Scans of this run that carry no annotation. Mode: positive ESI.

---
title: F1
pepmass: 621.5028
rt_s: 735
peak_mz: [621.507,619.500,619.441,618.482,524.371,375.185,341.205,338.113,337.072,327.235,310.271,307.198,295.221,293.253,261.152,258.189,247.107,211.091,209.078,203.065,180.989,164.089,135.120,133.119,121.098,120.985,99.045,90.979]
RelativeIntensity: [999,128,72,134,89,92,105,81,64,72,78,74,87,70,83,65,69,83,95,87,179,72,69,89,77,93,90,103]

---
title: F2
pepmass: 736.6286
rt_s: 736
peak_mz: [736.621,734.619,733.555,641.419,603.518,602.500,563.411,537.413,505.112,438.272,429.293,420.319,411.361,410.325,371.236,337.232,302.199,299.157,296.909,283.267,272.272,271.264,257.239,256.232,255.232,254.949,161.121,125.147]
RelativeIntensity: [91,61,52,30,31,46,33,29,31,34,35,35,33,35,31,49,31,35,35,54,48,37,29,170,999,31,44,35]

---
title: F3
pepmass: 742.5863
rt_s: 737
peak_mz: [742.585,740.563,739.565,673.552,469.388,467.369,464.325,459.417,425.336,396.368,361.280,351.230,337.102,336.958,315.275,307.259,303.947,277.184,256.258,256.229,229.199,226.950,216.925,195.138,160.972,159.120,99.080,82.085]
RelativeIntensity: [999,230,221,101,108,148,91,91,104,105,88,94,100,106,118,162,87,116,142,144,94,138,144,87,109,114,97,94]

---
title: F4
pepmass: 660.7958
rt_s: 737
peak_mz: [622.419,621.420,564.371,563.373,558.422,505.332,483.348,465.343,447.293,438.289,425.301,389.251,331.212,313.196,311.293,309.280,291.215,255.156,244.167,234.177,233.172,215.182,186.128,175.131,157.120,137.105,117.092,115.076]
RelativeIntensity: [183,473,133,463,140,520,165,146,658,114,113,460,135,138,391,132,486,123,111,165,999,118,114,682,164,133,716,264]

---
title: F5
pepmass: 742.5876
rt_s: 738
peak_mz: [742.588,740.561,739.624,739.566,738.626,710.603,581.370,443.345,424.409,401.291,337.132,331.186,319.154,307.253,301.171,289.256,265.247,256.237,256.220,253.929,253.100,227.189,217.146,217.116,215.177,207.164,189.132,159.115]
RelativeIntensity: [999,88,66,95,96,63,64,62,70,65,95,66,75,96,67,60,62,80,67,69,61,63,72,93,60,63,66,59]

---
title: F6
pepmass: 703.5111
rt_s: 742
peak_mz: [703.506,700.569,700.520,700.464,634.535,591.386,563.353,472.384,438.293,393.274,393.218,391.238,366.137,365.136,363.258,356.068,337.097,317.881,313.226,312.294,281.268,253.068,226.948,218.127,157.089,119.087,115.074,112.122]
RelativeIntensity: [335,38,62,46,44,117,42,40,47,44,45,67,110,999,37,37,41,41,38,44,45,41,91,52,42,37,42,50]

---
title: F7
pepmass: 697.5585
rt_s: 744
peak_mz: [697.560,695.556,695.464,680.796,631.497,627.453,439.325,415.929,411.252,377.914,344.219,339.353,337.103,284.273,277.272,267.155,256.232,255.232,254.073,253.067,243.133,235.059,225.080,207.134,191.070,181.048,122.108,113.058]
RelativeIntensity: [999,117,51,33,31,37,35,43,30,39,34,30,45,53,38,31,61,77,64,125,30,45,117,29,42,36,34,44]

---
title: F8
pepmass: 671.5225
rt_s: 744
peak_mz: [671.516,669.568,669.512,669.472,669.137,669.059,668.790,668.466,668.116,667.785,667.455,638.479,627.547,574.426,504.328,475.267,399.227,388.253,387.253,369.236,366.140,365.135,359.220,287.179,285.270,183.099,124.084,107.086]
RelativeIntensity: [383,289,140,115,131,103,246,342,821,999,161,92,101,85,94,94,152,153,575,101,131,166,118,116,86,92,116,97]

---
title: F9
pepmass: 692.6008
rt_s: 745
peak_mz: [690.576,689.555,689.490,668.449,668.125,667.791,628.424,627.438,411.293,410.282,387.295,377.244,338.234,283.258,256.236,255.296,255.231,195.106,184.108,177.125,163.075,94.072]
RelativeIntensity: [30,20,37,20,47,107,21,28,26,23,20,23,21,93,176,31,999,34,23,21,22,29]

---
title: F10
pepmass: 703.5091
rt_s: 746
peak_mz: [703.512,701.603,701.551,701.503,625.130,592.404,389.245,365.134,365.078,364.210,363.933,313.296,311.290,308.265,298.975,284.327,265.143,251.232,243.097,239.122,226.938,209.119,191.090,175.133,165.136,158.965,153.090,97.068]
RelativeIntensity: [455,36,37,41,37,39,42,999,43,37,51,45,32,45,43,33,41,35,42,34,35,43,33,40,37,67,41,39]

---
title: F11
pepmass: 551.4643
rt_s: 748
peak_mz: [551.459,549.487,452.383,350.995,335.224,309.282,296.295,295.220,284.256,262.246,247.188,243.133,243.100,215.105,193.121,176.119,175.111,163.112,157.101,155.964,148.019,147.120,135.004,133.090,119.082,116.063,100.050,79.049]
RelativeIntensity: [999,62,57,56,61,81,55,97,68,98,75,90,72,63,142,69,86,88,64,46,94,147,68,76,48,138,79,56]

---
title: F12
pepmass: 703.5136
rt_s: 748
peak_mz: [703.513,701.531,685.485,645.462,591.374,505.339,447.313,421.316,402.235,393.304,367.138,366.135,365.134,347.295,310.244,307.937,307.259,295.262,282.137,281.045,273.187,243.102,233.071,226.949,170.147,163.079,158.964,151.109]
RelativeIntensity: [758,126,64,66,85,69,88,63,71,61,71,88,999,61,80,57,92,68,61,66,73,60,61,203,57,84,100,57]

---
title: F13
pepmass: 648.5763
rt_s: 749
peak_mz: [338.107,337.102,283.261,256.234,255.231]
RelativeIntensity: [141,999,32,30,270]

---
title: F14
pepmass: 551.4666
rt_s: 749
peak_mz: [551.460,483.274,365.138,355.072,299.124,243.135,223.053,217.061,193.120,184.886,178.014,175.111,163.033,161.134,147.116,134.093,133.104,131.085,119.087]
RelativeIntensity: [999,68,62,69,80,53,59,59,91,84,89,242,84,82,122,71,172,75,152]

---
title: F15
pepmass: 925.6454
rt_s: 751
peak_mz: [925.644,924.006,923.746,923.690,923.168,923.010,922.765,922.660,922.016,921.743,921.694,881.450,796.559,792.603,697.606,668.492,608.474,591.462,547.311,513.394,494.906,459.318,311.299,247.960,226.945,144.113,117.092,111.115]
RelativeIntensity: [224,130,110,248,130,282,67,156,999,62,78,59,64,54,61,56,58,56,53,72,72,52,94,59,56,74,68,76]

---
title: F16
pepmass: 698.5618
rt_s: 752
peak_mz: [698.560,696.526,695.540,627.437,529.457,492.899,439.331,413.312,403.240,387.253,385.228,375.197,345.230,344.985,337.106,307.263,301.118,283.266,257.232,253.074,226.951,209.079,207.132,205.190,181.047,163.073,149.097,140.114]
RelativeIntensity: [999,178,211,212,105,96,105,107,185,193,134,103,163,95,200,321,116,197,106,176,141,132,187,98,152,145,99,107]

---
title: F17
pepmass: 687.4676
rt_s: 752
peak_mz: [687.468,685.654,685.566,685.430,679.450,667.784,666.635,621.417,574.398,563.369,525.350,505.336,495.314,467.812,447.295,409.770,409.256,407.247,387.242,380.240,331.211,291.217,244.163,233.177,215.147,175.133,157.121,117.092]
RelativeIntensity: [403,126,71,999,114,78,85,132,59,85,79,88,72,57,62,62,112,59,80,81,84,71,57,108,85,98,105,85]

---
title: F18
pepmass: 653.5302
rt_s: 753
peak_mz: [653.528,339.110,338.106,337.102,317.168]
RelativeIntensity: [340,38,235,999,27]

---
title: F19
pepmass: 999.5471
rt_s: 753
peak_mz: [686.443,685.429,339.102,338.106,337.102,233.173,200.119,175.129]
RelativeIntensity: [75,106,26,223,999,30,31,25]

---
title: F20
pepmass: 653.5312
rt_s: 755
peak_mz: [653.531,339.108,338.107,337.103]
RelativeIntensity: [277,35,222,999]

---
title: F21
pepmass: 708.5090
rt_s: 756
peak_mz: [706.563,705.572,705.542,687.126,686.779,665.472,664.458,663.449,639.495,608.388,607.388,561.346,552.325,551.327,505.371,497.280,496.263,495.260,440.219,439.230,439.198,367.144,366.138,365.134,297.171,226.950,139.078,117.082]
RelativeIntensity: [82,33,36,32,47,42,314,556,46,231,698,30,260,501,36,31,100,279,44,29,66,51,317,999,32,35,32,35]

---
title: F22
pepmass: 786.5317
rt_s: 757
peak_mz: [784.580,783.578,771.650,687.799,604.563,588.592,575.551,529.337,445.227,436.289,365.257,352.339,349.237,307.265,262.250,259.209,233.228,191.106,184.073,165.162,159.083,151.107,135.116,127.076,125.092,124.086,123.093,91.058]
RelativeIntensity: [48,53,24,22,29,28,35,25,31,21,25,21,22,112,68,28,35,22,69,22,24,24,26,27,110,999,21,25]

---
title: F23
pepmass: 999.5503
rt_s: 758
peak_mz: [686.435,685.433,338.107,337.103]
RelativeIntensity: [46,143,202,999]

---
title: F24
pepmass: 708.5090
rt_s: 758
peak_mz: [706.565,705.564,687.473,686.809,679.476,665.453,664.456,663.452,609.396,608.396,607.392,553.337,552.328,551.324,497.261,496.269,495.265,439.200,367.138,366.137,365.135,337.100,283.267,255.227,175.136,141.109,132.986,117.087]
RelativeIntensity: [113,81,55,37,32,60,330,621,94,326,768,82,284,564,34,179,419,34,34,200,999,57,47,46,34,40,40,50]

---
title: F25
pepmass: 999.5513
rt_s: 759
peak_mz: [686.436,685.434,338.105,337.103]
RelativeIntensity: [41,105,187,999]

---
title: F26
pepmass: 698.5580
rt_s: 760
peak_mz: [698.565,696.558,696.519,696.005,695.569,695.536,695.473,677.101,600.462,387.244,385.308,385.254,384.257,357.193,337.106,317.196,309.136,308.275,307.259,306.243,283.258,281.217,231.170,226.947,207.132,197.008,153.135,107.085]
RelativeIntensity: [999,225,164,133,225,238,178,156,154,191,167,133,134,201,158,141,144,176,522,131,145,134,131,134,162,142,156,150]

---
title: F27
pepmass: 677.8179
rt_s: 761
peak_mz: [664.456,663.452,663.382,608.390,607.390,552.336,551.330,495.262,366.137,365.135,338.110,337.104,233.178]
RelativeIntensity: [310,999,25,128,575,43,188,27,130,934,98,380,24]

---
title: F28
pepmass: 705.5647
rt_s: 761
peak_mz: [705.574,703.570,703.512,687.147,686.806,686.437,685.432,664.453,663.452,608.396,607.392,552.344,551.330,495.269,439.207,379.836,367.139,366.141,365.195,365.136,307.264,283.267,226.945,193.164,184.895,141.127,140.123,137.108]
RelativeIntensity: [106,23,70,25,32,32,78,62,191,44,258,30,129,122,28,25,23,95,33,999,28,24,42,24,26,22,22,29]

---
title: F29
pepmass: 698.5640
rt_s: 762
peak_mz: [698.556,696.555,696.510,695.543,685.451,627.432,427.290,423.353,416.278,413.297,411.422,411.259,397.256,389.226,388.246,383.144,369.332,357.243,307.259,280.263,226.952,207.125,205.125,183.101,158.959,125.096,109.101,90.983]
RelativeIntensity: [999,312,188,260,149,155,142,166,166,157,166,149,167,220,155,145,166,157,280,160,149,155,152,142,172,140,169,162]

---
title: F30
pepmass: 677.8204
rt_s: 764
peak_mz: [664.458,663.450,608.395,607.389,552.332,551.322,448.293,389.257,366.137,365.135,338.106,337.104,233.174,226.949,175.132,115.075]
RelativeIntensity: [62,343,44,151,23,54,24,23,202,999,103,539,30,35,38,27]

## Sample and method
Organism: Homo sapiens
Acquired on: maXis
Study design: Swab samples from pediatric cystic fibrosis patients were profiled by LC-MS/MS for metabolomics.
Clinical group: pediatric cystic fibrosis
Method: maXis LC-MS/MS
Study: Pediatric CF samples
MassIVE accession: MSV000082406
